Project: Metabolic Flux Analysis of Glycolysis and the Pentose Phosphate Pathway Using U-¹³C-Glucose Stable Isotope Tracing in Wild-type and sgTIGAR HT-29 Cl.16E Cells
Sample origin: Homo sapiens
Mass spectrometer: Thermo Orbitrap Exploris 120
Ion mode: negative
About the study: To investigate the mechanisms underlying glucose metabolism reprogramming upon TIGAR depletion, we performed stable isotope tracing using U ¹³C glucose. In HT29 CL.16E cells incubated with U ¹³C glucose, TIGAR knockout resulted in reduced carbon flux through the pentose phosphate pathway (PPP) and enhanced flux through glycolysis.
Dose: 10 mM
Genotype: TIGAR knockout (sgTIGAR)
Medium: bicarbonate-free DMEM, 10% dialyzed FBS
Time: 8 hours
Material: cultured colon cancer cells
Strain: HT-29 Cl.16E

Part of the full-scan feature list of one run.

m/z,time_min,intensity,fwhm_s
123.902,0.02,2.9e5,2
132.868,0.04,4.0e5,3
189.858,0.04,2.5e5,1
141.868,0.04,2.4e5,1
116.929,0.04,5.4e5,6
187.861,0.05,5.6e5,1
160.842,0.05,4.3e5,1
234.976,0.05,2.9e5,11
168.989,0.06,7.9e5,9
86.000,0.06,2.2e5,2
162.839,0.07,5.7e5,3
73.030,0.07,3.4e5,7
232.975,0.07,1.4e6,9
189.858,0.07,5.2e5,2
141.868,0.07,4.7e5,5
186.898,0.07,2.9e5,6
226.932,0.07,2.3e5,9
268.942,0.07,2.0e5,8
187.861,0.08,7.1e5,7
214.880,0.08,2.7e5,8
189.858,0.09,4.2e5,4
86.000,0.12,2.6e5,4
201.026,0.12,2.8e5,11
141.868,0.13,3.1e5,4
134.047,0.13,2.0e5,8
141.868,0.15,2.9e5,1
73.030,0.16,2.8e5,1
73.030,0.19,3.1e5,4
86.000,0.21,2.4e5,5
119.947,0.21,4.2e5,9
116.929,0.21,3.6e5,4
85.004,0.21,3.2e5,9
73.030,0.23,3.1e5,3
168.989,0.24,7.2e5,1
119.947,0.24,4.0e5,3
116.929,0.27,3.6e5,2
73.030,0.28,2.9e5,1
141.017,0.32,1.9e6,2
666.060,0.33,4.2e5,2
773.588,0.33,3.0e5,2
655.421,0.34,1.3e6,2
915.599,0.34,6.0e5,2
555.384,0.34,2.6e5,1
607.070,0.34,1.5e6,2
425.306,0.34,1.3e6,2
661.439,0.34,8.8e5,2
585.329,0.34,8.5e5,2
564.344,0.34,7.5e5,2
243.899,0.34,3.9e5,2
293.175,0.34,3.8e5,1
165.041,0.34,3.6e5,2
438.949,0.34,3.6e5,1
402.991,0.34,3.4e5,2
711.448,0.34,2.6e5,1
659.166,0.34,2.6e5,1
101.061,0.34,2.5e5,8
436.952,0.34,2.3e5,1
212.075,0.34,2.1e5,5
457.296,0.34,2.0e5,2
543.296,0.35,1.9e6,2
242.176,0.35,1.5e6,2
567.286,0.35,1.1e6,2
625.061,0.35,1.0e6,2
555.286,0.35,1.0e6,2
623.065,0.35,8.0e5,2
822.932,0.35,7.1e5,2
463.012,0.35,5.4e5,1
611.063,0.35,4.9e5,2
718.417,0.35,4.4e5,2
86.000,0.35,4.0e5,4
299.026,0.35,3.8e5,3
447.120,0.35,3.7e5,2
297.047,0.35,3.5e5,3
291.197,0.35,3.5e5,2
404.988,0.35,3.5e5,1
447.064,0.35,3.2e5,1
988.917,0.35,3.2e5,2
431.048,0.35,2.9e5,1
461.364,0.35,2.3e5,1
496.973,0.35,2.3e5,1
723.178,0.35,2.2e5,1
630.033,0.35,2.0e5,1
276.943,0.35,1.8e5,1
614.953,0.35,1.8e5,2
862.445,0.35,1.4e6,2
449.135,0.35,1.3e6,2
558.260,0.35,1.0e6,2
656.947,0.35,9.3e5,2
402.135,0.35,8.5e5,2
375.185,0.35,8.2e5,2
381.247,0.35,6.9e5,2
201.025,0.35,5.2e5,6
325.217,0.35,5.1e5,2
626.039,0.35,4.6e5,1
298.130,0.35,4.5e5,9
534.263,0.35,4.0e5,2
628.036,0.35,4.0e5,2
890.441,0.35,3.8e5,1
91.022,0.35,3.5e5,2
329.155,0.35,3.5e5,2
547.308,0.35,3.4e5,2
457.251,0.35,3.4e5,1
421.226,0.35,3.1e5,2
734.412,0.35,3.0e5,1
359.154,0.35,3.0e5,2
95.616,0.35,3.0e5,1
463.379,0.35,2.6e5,2
323.144,0.35,2.5e5,2
678.386,0.35,2.5e5,1
121.321,0.35,2.2e5,2
358.946,0.35,2.1e5,1
358.153,0.35,2.1e5,1
225.008,0.35,1.9e5,2
570.260,0.35,1.6e6,2
410.222,0.35,1.5e6,2
116.929,0.35,1.1e6,3
866.505,0.35,7.4e5,2
437.241,0.35,7.0e5,2
550.282,0.35,7.0e5,1
507.288,0.35,6.8e5,2
395.262,0.35,3.5e5,2
277.166,0.35,3.4e5,2
470.258,0.35,3.1e5,1
197.155,0.35,3.0e5,3
547.319,0.35,2.7e5,1
518.967,0.35,2.3e5,1
291.091,0.35,2.2e5,2
899.346,0.36,1.5e6,2
186.114,0.36,8.1e5,2
413.197,0.36,7.6e5,2
429.195,0.36,5.8e5,2
412.192,0.36,5.5e5,2
393.278,0.36,4.6e5,3
85.004,0.36,4.5e5,4
420.145,0.36,4.4e5,3
385.307,0.36,4.2e5,2
373.045,0.36,4.2e5,2
792.490,0.36,3.9e5,2
219.175,0.36,3.8e5,2
427.054,0.36,3.7e5,2
468.970,0.36,3.7e5,3
449.173,0.36,3.2e5,1
126.905,0.36,3.0e5,2
98.949,0.36,2.4e5,2
372.160,0.36,2.0e5,2
250.145,0.36,1.8e6,2
745.502,0.36,1.2e6,3
359.165,0.36,1.1e6,3
378.157,0.36,9.1e5,1
865.502,0.36,8.3e5,2
424.177,0.36,6.3e5,1
353.216,0.36,5.9e5,2
367.231,0.36,5.5e5,2
425.056,0.36,5.3e5,2
162.839,0.36,4.9e5,2
333.149,0.36,4.7e5,1
368.242,0.36,4.6e5,2
793.501,0.36,4.0e5,2
302.165,0.36,3.5e5,2
410.162,0.36,3.5e5,2
361.187,0.36,3.4e5,1
78.919,0.36,2.8e5,2
529.317,0.36,1.9e5,2
221.155,0.37,1.7e6,3
490.961,0.37,8.8e5,1
157.123,0.37,8.5e5,3
407.187,0.37,7.8e5,2
418.973,0.37,6.8e5,2
421.203,0.37,5.7e5,2
368.977,0.37,5.4e5,2
297.311,0.37,4.9e5,2
381.231,0.37,4.0e5,1
86.000,0.37,4.0e5,5
498.355,0.37,3.7e5,1
459.231,0.37,3.6e5,2
367.358,0.37,3.1e5,2
237.092,0.37,2.7e5,2
223.134,0.37,1.8e6,2
309.280,0.37,1.3e6,2
765.264,0.37,9.0e5,2
492.046,0.37,7.1e5,3
167.144,0.37,7.0e5,2
197.097,0.37,5.2e5,2
154.064,0.37,4.2e5,1
481.299,0.37,4.2e5,1
299.318,0.37,4.1e5,4
194.082,0.37,4.1e5,2
613.541,0.38,1.6e6,2
669.437,0.38,1.5e6,2
471.062,0.38,1.5e6,2
658.517,0.38,1.3e6,2
313.164,0.38,1.2e6,3
640.400,0.38,8.6e5,2
309.174,0.38,8.6e5,2
298.072,0.38,8.5e5,2
187.098,0.38,8.3e5,4
350.125,0.38,7.6e5,2
656.501,0.38,7.5e5,2
297.280,0.38,7.3e5,3
641.573,0.38,7.2e5,2
